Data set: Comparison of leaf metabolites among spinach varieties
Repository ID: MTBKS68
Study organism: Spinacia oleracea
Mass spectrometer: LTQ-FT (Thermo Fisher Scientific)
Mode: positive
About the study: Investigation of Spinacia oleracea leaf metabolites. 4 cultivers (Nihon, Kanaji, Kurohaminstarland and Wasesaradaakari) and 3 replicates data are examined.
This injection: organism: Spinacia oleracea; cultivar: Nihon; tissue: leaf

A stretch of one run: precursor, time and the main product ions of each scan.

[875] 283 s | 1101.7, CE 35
peak_mz      I(rel)
311.2        3
339.1        7
340.3        5
357.5        3
391.3        3
456.0        3
485.3        26
486.2        26
487.1        8
504.3        9
505.3        7
513.6        3
514.4        5
515.4        3
535.2        3
598.4        4
607.3        5
608.3        9
633.1        4
637.1        4
647.3        22
648.4        32
665.2        70
666.3        100
746.1        4
835.2        4
860.2        4
874.6        4
892.4        17
893.4        6
970.3        3
971.3        4
989.8        4
1044.3       22
1074.6       6
1084.5       56

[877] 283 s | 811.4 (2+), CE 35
peak_mz      I(rel)
308.2        2
421.2        1
439.1        2
456.4        2
538.2        2
666.2        18
666.9        4
671.5        2
680.0        26
680.6        42
683.0        2
689.0        1
722.7        13
723.4        6
727.7        4
728.3        2
736.3        29
737.0        100
737.9        2
788.3        17
788.9        6
793.2        5
793.9        5
801.8        2
802.5        2
994.5        3
995.5        3
1065.5       6
1066.5       9
1067.6       3
1164.4       8
1165.5       21
1166.5       5
1221.6       4
1222.5       10
1223.7       3

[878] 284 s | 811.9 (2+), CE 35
peak_mz      I(rel)
308.2        2
421.1        2
665.8        4
666.7        10
667.4        4
671.7        1
672.4        2
680.1        19
680.9        41
681.9        2
722.7        6
723.5        10
728.6        5
736.6        26
737.4        100
738.5        2
780.9        2
788.8        19
789.5        5
794.1        9
794.9        2
802.4        2
994.4        1
995.5        4
996.6        2
1065.4       3
1066.6       5
1067.4       4
1068.5       1
1164.5       5
1165.6       10
1166.5       15
1167.6       3
1221.5       2
1222.4       5
1223.6       6

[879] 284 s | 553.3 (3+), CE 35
peak_mz      I(rel)
425.8        15
451.3        23
457.0        9
457.6        12
468.2        9
481.3        22
504.2        11
520.6        9
527.9        34
529.4        9
530.4        9
532.1        17
533.2        12
536.0        10
538.5        12
541.8        32
547.6        14
575.4        39
610.4        10
621.6        11
622.5        13
631.8        35
632.6        14
638.9        9
668.8        10
676.7        35
680.5        9
681.6        16
690.5        100
691.4        15
701.5        26
702.6        10
724.6        11
733.1        21
738.4        9
820.9        9

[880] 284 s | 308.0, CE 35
peak_mz      I(rel)
175.0        9
180.2        4
202.0        28
208.1        7
209.2        12
216.0        2
223.1        3
238.0        3
244.0        89
245.1        13
265.9        43
280.0        100

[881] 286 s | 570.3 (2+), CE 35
peak_mz      I(rel)
408.4        3
440.4        2
448.6        1
449.4        2
483.0        4
483.8        1
491.9        4
506.0        8
539.5        6
541.5        100
542.4        11
548.6        1
561.5        13
562.4        1
729.3        1
872.3        1

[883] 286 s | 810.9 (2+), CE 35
peak_mz      I(rel)
308.3        2
439.1        1
456.2        1
555.2        1
609.2        1
666.1        13
666.9        2
671.5        2
679.8        34
680.5        25
681.4        2
714.4        1
722.5        16
723.5        3
727.7        6
736.5        100
737.4        7
752.6        1
788.1        18
788.8        2
792.7        3
793.5        7
801.5        3
994.5        4
1065.4       7
1066.6       4
1164.5       16
1165.5       10
1166.7       2
1181.5       1
1221.5       7
1222.5       4
1358.4       1

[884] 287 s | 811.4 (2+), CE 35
peak_mz      I(rel)
308.1        3
456.2        2
538.3        2
657.5        1
666.2        14
666.9        3
671.2        1
672.1        2
679.8        17
680.5        42
681.4        3
722.3        4
723.0        12
727.7        4
728.4        3
736.7        100
737.4        24
780.6        2
788.3        18
789.0        6
793.6        11
794.4        3
801.9        3
994.4        2
995.4        3
1065.5       5
1066.5       7
1067.5       2
1164.5       10
1165.5       15
1166.6       5
1221.5       4
1222.5       8
1223.7       3
1358.7       1
1359.8       2

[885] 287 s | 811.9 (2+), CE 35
peak_mz      I(rel)
439.4        2
666.7        17
667.6        3
671.7        2
672.4        2
680.1        23
681.0        50
723.2        17
723.9        5
728.1        5
728.7        3
729.4        2
736.7        31
737.5        100
738.5        3
781.4        3
788.9        25
790.2        2
794.1        12
795.0        3
802.5        2
994.3        3
995.5        3
996.5        2
1065.5       3
1066.6       3
1067.5       7
1164.4       6
1165.5       9
1166.6       15
1167.6       5
1221.6       2
1222.5       6
1223.6       8
1224.7       2
1360.6       2

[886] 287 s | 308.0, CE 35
peak_mz      I(rel)
106.1        1
175.1        8
180.0        3
202.1        23
208.1        9
209.2        9
216.3        2
223.0        2
238.0        4
244.1        79
245.1        14
266.0        44
280.0        100

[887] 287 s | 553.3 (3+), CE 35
peak_mz      I(rel)
425.8        21
451.4        26
457.0        30
460.8        12
468.2        18
474.0        19
481.3        23
489.4        16
498.4        20
504.5        25
527.5        22
529.0        25
529.9        16
533.4        26
538.2        32
541.9        35
547.2        19
575.4        58
621.6        20
622.4        17
631.9        100
632.9        15
637.2        13
669.1        12
676.5        52
680.2        15
681.5        29
682.6        12
690.2        93
691.0        89
692.4        15
701.6        67
732.9        24
733.5        31
746.7        16
821.1        14

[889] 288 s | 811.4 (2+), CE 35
peak_mz      I(rel)
308.2        3
439.2        2
456.3        3
509.4        1
538.3        2
539.4        1
658.0        1
666.4        19
667.4        1
671.4        1
680.3        59
681.1        10
714.4        1
723.0        18
727.7        5
728.5        2
736.7        100
737.4        33
764.5        1
780.5        2
788.5        21
793.3        5
794.1        7
802.1        3
994.6        3
995.6        3
1065.5       5
1066.4       8
1067.5       2
1164.5       8
1165.5       17
1166.5       5
1221.6       3
1222.6       9
1223.6       3
1359.7       2

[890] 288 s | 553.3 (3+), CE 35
peak_mz      I(rel)
426.0        28
451.3        19
457.1        22
460.5        19
466.6        9
468.1        13
473.5        13
481.1        26
489.5        18
490.5        10
504.4        10
518.8        12
519.9        10
528.0        19
530.0        12
532.2        19
533.6        18
538.0        13
541.6        26
542.4        16
575.4        47
583.3        9
621.9        45
623.1        11
631.0        9
632.1        78
667.8        13
668.7        13
672.1        11
676.5        54
681.9        21
690.2        100
691.0        64
701.5        41
733.0        38
746.8        19

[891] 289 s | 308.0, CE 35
peak_mz      I(rel)
106.2        2
175.1        8
180.1        5
202.1        33
208.1        9
209.2        12
216.1        2
223.0        3
238.1        3
244.0        100
245.1        15
266.0        51
280.1        100

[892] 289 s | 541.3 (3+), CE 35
peak_mz      I(rel)
404.8        1
453.9        1
456.2        1
482.1        2
491.3        10
497.8        4
509.7        8
525.6        4
582.7        1
626.3        3
680.0        7
736.5        100
737.7        1
808.4        1

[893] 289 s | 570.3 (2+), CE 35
peak_mz      I(rel)
408.2        1
440.2        2
449.1        2
483.0        6
492.0        5
505.9        8
539.6        7
541.5        100
548.3        3
561.5        14
872.4        1

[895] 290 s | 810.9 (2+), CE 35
peak_mz      I(rel)
308.2        2
439.2        2
456.3        3
537.8        2
538.4        2
609.3        2
611.6        2
657.2        2
666.0        32
666.8        2
679.8        51
680.4        42
682.7        2
690.8        2
722.6        25
723.5        4
727.6        11
728.6        3
736.3        100
737.0        85
788.0        27
788.9        2
793.1        9
793.8        6
801.8        2
994.5        6
995.6        3
1065.5       13
1066.4       4
1136.7       2
1164.5       38
1165.5       16
1166.6       3
1221.5       12
1222.5       10
1358.6       3

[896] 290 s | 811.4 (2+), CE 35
peak_mz      I(rel)
308.1        3
456.2        1
538.4        1
539.4        1
657.6        1
666.2        11
666.9        2
671.5        1
679.9        13
680.5        40
681.4        2
722.7        11
723.5        4
728.0        5
728.9        1
736.9        100
738.0        3
788.3        12
789.1        5
792.8        1
793.7        6
794.3        1
801.9        1
802.6        1
994.4        2
995.5        4
1065.5       3
1066.4       6
1067.5       2
1164.6       8
1165.5       16
1166.5       4
1221.6       3
1222.6       7
1223.6       3
1359.7       1

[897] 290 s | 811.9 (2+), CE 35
peak_mz      I(rel)
308.1        3
438.9        1
666.1        7
667.0        13
671.8        1
672.5        1
679.8        7
680.7        52
681.4        9
722.8        7
723.6        12
728.6        6
736.3        11
737.3        100
738.0        15
780.7        1
788.8        20
789.5        6
794.1        12
795.0        1
802.6        3
994.5        2
995.4        2
996.4        2
1065.5       2
1066.5       5
1067.5       5
1164.4       7
1165.5       11
1166.5       12
1167.6       2
1221.6       2
1222.6       5
1223.6       6
1224.6       2
1360.6       1

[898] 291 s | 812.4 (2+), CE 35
peak_mz      I(rel)
308.2        3
666.2        7
667.1        12
667.9        2
671.6        2
680.6        48
681.3        27
681.9        6
723.1        8
723.8        9
724.4        4
728.1        2
729.1        4
736.7        34
737.7        100
738.4        17
789.3        26
790.0        3
794.4        12
803.0        5
994.5        2
995.4        4
996.4        2
997.4        2
1066.5       6
1067.5       4
1068.5       5
1164.8       3
1165.5       10
1166.5       14
1167.6       12
1168.5       2
1221.9       3
1222.7       3
1223.6       5
1224.5       6

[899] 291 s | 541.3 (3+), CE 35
peak_mz      I(rel)
456.2        2
482.1        1
491.3        12
497.7        3
509.7        10
525.0        2
525.7        5
529.2        2
582.6        2
626.3        2
679.7        5
680.6        2
736.6        100
737.4        4

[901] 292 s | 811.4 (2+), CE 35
peak_mz      I(rel)
308.2        3
439.2        1
456.2        1
538.4        1
609.2        1
666.1        10
667.0        1
671.2        1
671.9        1
680.1        44
680.9        7
682.5        1
722.4        6
723.1        8
727.6        3
728.5        3
736.7        100
788.1        15
788.9        3
793.2        7
794.0        3
801.8        3
994.5        3
995.4        2
1065.5       6
1066.5       4
1067.5       1
1164.5       11
1165.5       9
1166.6       3
1221.5       5
1222.5       5
1223.5       1

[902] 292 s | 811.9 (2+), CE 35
peak_mz      I(rel)
308.3        2
309.2        3
567.1        2
658.2        3
666.1        6
667.0        10
672.1        2
680.1        14
680.8        47
681.5        9
722.7        3
723.4        12
728.1        3
728.9        5
736.8        41
737.5        100
738.6        2
780.2        2
788.8        21
789.5        10
793.9        9
802.7        4
994.4        3
995.4        2
996.3        2
1065.8       3
1066.5       5
1067.5       3
1138.7       2
1164.5       5
1165.4       9
1166.7       11
1167.5       4
1221.7       2
1222.6       4
1223.7       6

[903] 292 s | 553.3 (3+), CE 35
peak_mz      I(rel)
425.8        22
451.2        19
457.1        43
481.2        22
489.4        21
491.5        10
494.6        10
519.8        22
524.6        12
527.4        12
528.1        11
530.7        12
532.2        26
533.4        26
534.1        15
538.3        24
541.9        75
547.4        20
575.3        24
621.7        33
622.7        15
632.0        93
632.9        12
676.4        32
677.3        16
678.0        18
680.7        14
681.6        14
690.5        100
691.5        20
701.2        12
701.8        13
733.1        24
738.4        13
747.0        12
820.8        11

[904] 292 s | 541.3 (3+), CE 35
peak_mz      I(rel)
453.8        1
456.3        2
482.2        1
491.2        18
497.7        4
498.3        1
509.7        7
525.7        8
582.7        3
626.2        2
680.1        6
728.0        1
736.5        100
737.4        3
808.2        1

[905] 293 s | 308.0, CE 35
peak_mz      I(rel)
175.0        9
180.1        3
202.0        29
208.1        8
209.1        8
216.1        3
223.0        3
238.1        2
244.1        87
245.1        15
266.1        43
280.0        100

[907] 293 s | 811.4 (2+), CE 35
peak_mz      I(rel)
308.3        2
439.2        2
456.2        2
538.3        1
555.4        1
609.2        1
626.3        1
666.1        13
666.9        3
680.1        50
680.9        8
714.6        1
722.4        8
723.0        8
727.6        4
728.4        1
736.6        100
737.4        16
780.4        1
787.9        6
788.6        10
793.2        7
793.9        5
801.4        1
802.1        2
994.3        3
995.5        2
1065.5       6
1066.5       4
1067.5       1
1164.5       14
1165.5       10
1166.6       3
1221.5       6
1222.5       4
1223.5       2

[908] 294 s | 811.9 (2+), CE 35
peak_mz      I(rel)
308.4        4
456.3        2
611.3        2
658.3        2
666.1        10
667.0        10
680.2        31
680.8        39
681.4        7
722.7        5
723.4        13
724.8        2
728.6        7
736.5        26
737.4        100
738.3        5
788.8        16
789.4        7
793.9        15
795.0        3
802.7        5
994.7        2
995.5        4
996.6        4
1065.4       2
1066.8       4
1067.6       5
1138.6       2
1164.5       3
1165.6       10
1166.6       16
1167.6       3
1221.5       2
1222.9       6
1223.7       6
1360.7       2

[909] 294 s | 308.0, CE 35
peak_mz      I(rel)
175.0        9
180.2        3
202.0        29
208.1        8
209.1        9
216.1        1
223.0        1
238.0        2
240.1        2
244.1        83
245.1        13
265.9        51
280.0        100

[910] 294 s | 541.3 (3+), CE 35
peak_mz      I(rel)
404.8        1
456.2        2
474.7        1
482.1        1
491.3        13
497.9        4
509.6        9
524.8        1
525.9        5
582.9        2
626.3        3
680.0        6
736.5        100
737.5        2
808.4        1

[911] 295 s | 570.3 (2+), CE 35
peak_mz      I(rel)
408.4        3
440.3        2
449.1        2
483.0        6
491.9        6
505.8        6
506.5        2
539.5        7
541.5        100
548.4        3
561.6        14
872.4        2

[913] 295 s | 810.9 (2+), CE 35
peak_mz      I(rel)
308.2        3
421.3        2
439.2        2
456.2        1
533.4        1
538.3        2
555.3        1
626.3        1
665.8        11
666.5        7
671.2        2
680.0        55
681.1        5
722.6        17
723.5        2
727.7        6
728.5        2
736.5        100
737.4        7
764.1        2
780.3        2
788.1        22
793.2        10
793.9        3
801.3        2
994.4        5
995.5        2
1065.4       10
1066.5       4
1067.6       1
1136.5       1
1164.5       19
1165.5       9
1221.6       8
1222.5       5
1358.6       2

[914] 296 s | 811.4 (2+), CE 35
peak_mz      I(rel)
308.3        3
439.2        1
456.2        2
538.3        1
555.4        2
611.9        2
666.2        14
667.1        4
680.2        52
681.0        14
722.8        16
723.6        4
728.0        7
736.7        100
737.4        28
780.2        2
781.0        1
788.2        17
789.0        6
793.3        5
794.0        7
801.8        2
994.5        3
995.4        4
996.5        1
1065.4       5
1066.4       8
1067.5       2
1137.7       1
1164.5       11
1165.6       19
1166.6       5
1221.7       4
1222.5       8
1223.6       3
1359.7       2

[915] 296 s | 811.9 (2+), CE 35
peak_mz      I(rel)
308.2        2
421.7        2
456.3        2
666.0        8
666.9        10
671.6        2
679.7        7
680.6        41
681.4        10
682.5        2
722.5        4
723.4        12
724.1        2
729.1        3
736.6        34
737.5        100
738.4        4
780.2        2
789.0        30
789.9        1
793.8        2
794.4        9
802.5        5
996.4        1
1065.4       3
1066.5       5
1067.4       6
1138.8       2
1164.5       5
1165.4       9
1166.5       15
1167.7       3
1222.8       7
1223.7       3
1224.5       2
1360.8       3

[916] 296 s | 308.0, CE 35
peak_mz      I(rel)
175.1        8
180.1        4
202.0        30
208.1        9
209.2        8
216.1        2
223.0        2
238.0        2
244.0        87
245.0        10
265.9        46
280.0        100

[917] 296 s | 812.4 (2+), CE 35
peak_mz      I(rel)
308.2        3
456.1        2
666.3        5
667.1        18
667.8        3
680.6        45
681.5        38
715.1        2
722.9        4
723.8        12
724.5        2
728.1        4
729.1        7
737.0        62
737.9        100
781.2        2
789.4        35
794.6        13
795.7        2
802.9        2
995.3        3
996.5        3
997.5        2
1065.3       2
1066.4       4
1067.5       6
1068.5       3
1164.5       3
1165.5       11
1166.6       14
1167.5       13
1168.6       2
1221.8       2
1222.5       5
1223.6       7
1224.6       7

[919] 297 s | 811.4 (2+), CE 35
peak_mz      I(rel)
308.3        3
421.4        2
439.0        2
456.5        2
555.2        2
556.1        2
610.1        2
611.9        1
615.7        2
666.3        11
667.0        3
680.2        52
681.0        18
722.8        14
723.6        3
728.0        7
736.7        100
737.5        32
738.3        2
779.3        2
780.4        2
788.5        25
789.4        3
793.4        4
794.2        6
994.7        3
995.6        4
1065.6       5
1066.6       7
1164.6       8
1165.5       19
1166.6       5
1167.6       2
1221.7       6
1222.5       5
1223.4       3

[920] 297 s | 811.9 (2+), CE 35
peak_mz      I(rel)
309.2        1
666.2        8
666.9        14
671.4        2
672.3        2
680.2        23
680.9        51
682.1        2
683.1        1
714.4        2
722.7        4
723.5        18
728.6        5
736.6        30
737.5        100
765.1        1
788.9        20
789.6        4
794.1        10
795.1        3
802.5        3
994.7        2
995.6        2
996.5        3
1065.5       3
1066.5       5
1067.6       6
1138.0       2
1164.6       6
1165.6       9
1166.5       12
1167.5       3
1221.6       2
1222.7       6
1223.6       7
1224.8       1

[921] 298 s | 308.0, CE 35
peak_mz      I(rel)
106.2        1
175.1        10
180.1        4
202.0        27
208.1        7
209.1        9
216.1        2
223.1        2
238.0        3
244.1        90
245.1        13
265.9        45
280.0        100

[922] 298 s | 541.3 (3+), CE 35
peak_mz      I(rel)
456.3        2
481.9        2
491.3        12
497.7        5
509.6        10
524.9        1
525.7        6
529.3        1
582.9        2
626.4        2
679.9        6
736.5        100
737.4        1
